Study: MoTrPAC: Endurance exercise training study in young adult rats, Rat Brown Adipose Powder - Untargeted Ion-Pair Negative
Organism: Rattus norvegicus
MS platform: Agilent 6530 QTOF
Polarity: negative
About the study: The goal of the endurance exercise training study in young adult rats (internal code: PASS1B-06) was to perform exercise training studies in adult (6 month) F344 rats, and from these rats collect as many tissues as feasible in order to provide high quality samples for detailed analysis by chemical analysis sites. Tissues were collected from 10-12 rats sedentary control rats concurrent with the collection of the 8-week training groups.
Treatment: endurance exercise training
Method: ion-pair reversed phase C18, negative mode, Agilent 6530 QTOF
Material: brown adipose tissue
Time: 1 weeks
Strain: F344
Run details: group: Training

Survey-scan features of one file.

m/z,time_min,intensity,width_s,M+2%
589.093,1.27,9.3e3,4,-
741.144,1.27,7.4e3,4,-
616.131,1.27,6.3e3,4,-
503.047,1.27,3.5e3,4,-
299.104,1.28,5.1e3,5,-
666.211,1.28,4.3e3,3,-
111.947,1.28,3.2e3,8,-
394.104,1.28,3.2e3,4,-
89.025,1.28,3.0e3,11,-
376.034,1.28,2.4e3,5,-
81.954,1.28,2.2e3,6,-
278.981,1.28,2.1e3,6,-
364.092,1.30,9.8e3,6,-
304.071,1.30,4.6e3,7,-
339.063,1.30,2.9e3,6,-
432.130,1.30,2.1e3,5,-
411.075,1.30,2.0e3,4,-
1029.383,1.32,9.6e3,3,-
118.052,1.32,8.5e3,7,-
643.245,1.32,6.9e3,4,-
466.124,1.32,5.5e3,7,-
127.051,1.32,4.2e3,5,-
1158.571,1.32,3.6e3,3,-
298.115,1.32,3.2e3,6,-
1073.394,1.32,2.9e3,4,-
174.089,1.33,7.4e3,5,-
286.060,1.33,6.0e3,7,-
1041.494,1.33,5.8e3,4,-
131.081,1.33,5.5e3,6,-
369.120,1.33,3.5e3,4,-
291.045,1.33,3.2e3,4,-
422.114,1.33,3.2e3,4,-
670.268,1.33,2.1e3,4,-
452.138,1.35,9.4e3,4,-
458.193,1.35,7.3e3,4,-
397.117,1.35,7.1e3,4,-
327.125,1.35,5.9e3,4,-
427.127,1.35,5.5e3,4,-
166.029,1.35,5.3e3,4,-
277.059,1.35,4.2e3,6,-
430.149,1.35,4.0e3,7,-
634.233,1.35,3.9e3,4,-
1045.011,1.35,3.6e3,6,-
396.120,1.35,3.0e3,4,-
692.292,1.35,2.7e3,4,-
157.037,1.35,2.6e3,4,-
112.052,1.35,2.5e3,5,-
545.253,1.35,2.5e3,4,-
353.096,1.37,8.6e3,4,-
410.148,1.37,8.6e3,4,-
472.179,1.37,5.7e3,5,-
347.112,1.37,4.1e3,6,-
796.286,1.37,4.1e3,4,-
98.007,1.37,3.0e3,4,-
283.114,1.38,9.4e3,6,-
271.105,1.38,6.6e3,7,-
411.098,1.38,4.3e3,4,-
114.056,1.38,3.5e3,6,-
665.216,1.38,2.7e3,5,-
359.101,1.38,2.2e3,4,-
556.211,1.38,2.1e3,5,-
368.158,1.40,4.7e3,5,-
303.131,1.40,4.1e3,6,-
541.201,1.40,3.6e3,6,-
222.097,1.40,3.4e3,5,-
438.176,1.40,3.4e3,4,-
585.217,1.40,3.3e3,4,-
307.074,1.40,3.1e3,5,-
354.143,1.40,2.5e3,5,-
212.065,1.40,2.2e3,7,-
323.078,1.42,9.7e3,6,-
173.010,1.42,7.6e3,12,-
59.014,1.42,7.5e3,17,-
267.110,1.42,5.5e3,5,-
369.099,1.42,5.3e3,4,-
417.129,1.42,5.0e3,7,-
281.031,1.42,4.7e3,4,-
293.063,1.42,3.9e3,4,-
416.146,1.42,3.1e3,4,-
280.140,1.42,2.7e3,6,-
506.146,1.42,2.0e3,6,-
121.088,1.43,8.6e3,5,-
299.138,1.43,7.8e3,6,-
281.126,1.43,7.3e3,4,-
418.138,1.43,6.4e3,7,-
269.123,1.43,5.9e3,7,-
99.009,1.43,5.7e3,7,-
168.043,1.43,5.6e3,15,-
464.099,1.43,4.4e3,5,-
142.999,1.43,3.8e3,12,-
406.150,1.43,3.5e3,5,-
214.181,1.43,3.3e3,9,-
346.056,1.43,3.2e3,15,-
103.040,1.43,2.9e3,5,-
448.094,1.43,2.7e3,7,-
314.028,1.43,2.3e3,17,-
617.149,1.43,2.2e3,6,-
637.215,1.43,2.1e3,4,-
211.002,1.43,2.1e3,6,-
205.036,1.43,2.0e3,13,-
57.035,1.43,2.0e3,9,-
239.115,1.45,9.2e3,16,-
279.074,1.45,7.2e3,11,-
296.135,1.45,5.3e3,10,-
349.092,1.45,5.3e3,8,-
331.119,1.45,5.2e3,9,-
611.144,1.45,4.0e3,10,-
225.099,1.45,3.8e3,14,-
111.009,1.45,2.9e3,8,-
431.142,1.45,2.5e3,13,-
388.175,1.45,2.4e3,8,-
336.135,1.45,2.3e3,5,-
488.154,1.45,2.2e3,7,-
494.120,1.45,2.0e3,7,-
294.031,1.45,2.0e3,13,-
198.075,1.47,7.9e3,11,-
343.162,1.47,4.4e3,6,-
374.037,1.47,4.2e3,10,-
292.033,1.47,4.0e3,10,-
112.988,1.47,3.7e3,11,-
260.149,1.47,3.5e3,8,-
412.117,1.47,2.5e3,10,-
337.135,1.47,2.1e3,7,-
263.068,1.47,2.1e3,7,-
274.061,1.48,8.9e3,10,-
413.125,1.48,4.2e3,9,-
431.095,1.48,3.8e3,8,-
129.020,1.48,3.8e3,11,-
456.041,1.48,3.0e3,11,-
232.012,1.48,2.8e3,10,-
377.046,1.48,2.2e3,11,-
495.124,1.50,2.9e3,6,-
362.080,1.50,2.1e3,7,-
356.064,1.52,4.6e3,12,-
438.067,1.52,2.5e3,10,-
355.058,1.53,2.9e3,13,-
361.078,1.53,2.9e3,11,-
458.035,1.57,2.4e3,8,-
464.095,1.62,3.1e3,5,-
444.032,1.62,2.9e3,8,-
1045.010,1.63,7.2e3,5,-
303.013,1.63,6.6e3,11,-
1157.974,1.63,4.6e3,3,-
222.015,1.63,4.1e3,18,-
1079.938,1.63,3.6e3,3,-
298.002,1.63,2.8e3,11,-
119.036,1.63,2.4e3,15,-
383.097,1.63,2.3e3,8,-
319.984,1.65,6.6e3,11,-
419.959,1.65,2.4e3,9,-
337.956,1.65,2.3e3,13,-
318.983,1.67,2.5e3,19,-
255.953,1.67,2.2e3,16,-
401.986,1.70,3.7e3,11,-
243.062,1.72,4.8e3,9,-
538.997,1.72,2.7e3,7,-
482.984,1.72,2.2e3,10,-
193.023,1.75,2.0e3,10,-
311.046,1.77,2.9e3,10,-
282.052,1.77,2.4e3,6,-
481.992,1.78,3.6e3,16,-
565.991,1.78,2.1e3,17,-
470.039,1.80,6.5e3,10,-
477.065,1.80,5.9e3,7,-
328.107,1.80,4.7e3,9,-
495.037,1.80,4.3e3,7,-
312.050,1.80,3.6e3,10,-
326.002,1.80,3.3e3,19,-
263.985,1.80,3.2e3,10,-
497.037,1.80,2.0e3,9,-
265.980,1.80,1.9e3,9,-
659.043,1.80,1.9e3,7,-
395.062,1.82,7.4e3,8,-
406.009,1.82,7.1e3,11,-
324.006,1.82,5.1e3,11,-
286.105,1.82,4.5e3,11,-
394.053,1.82,4.2e3,8,-
233.021,1.82,4.1e3,9,-
552.042,1.82,4.1e3,10,-
559.067,1.82,3.7e3,9,-
413.035,1.82,3.6e3,7,-
570.013,1.82,3.5e3,10,53
577.042,1.82,3.3e3,8,-
646.000,1.82,2.9e3,12,-
401.080,1.82,2.7e3,7,-
566.092,1.82,2.5e3,5,-
483.082,1.82,2.3e3,6,-
568.016,1.82,2.0e3,5,-
506.000,1.82,2.0e3,14,-
488.011,1.83,5.3e3,10,-
563.997,1.83,3.7e3,11,-
464.021,1.83,3.4e3,12,-
408.006,1.83,3.2e3,10,-
295.040,1.83,3.0e3,10,-
546.023,1.83,2.7e3,12,-
553.049,1.83,2.5e3,5,-
490.009,1.83,2.4e3,14,-
79.958,1.83,2.3e3,12,-
262.060,1.83,2.3e3,13,-
573.021,1.83,2.1e3,9,-
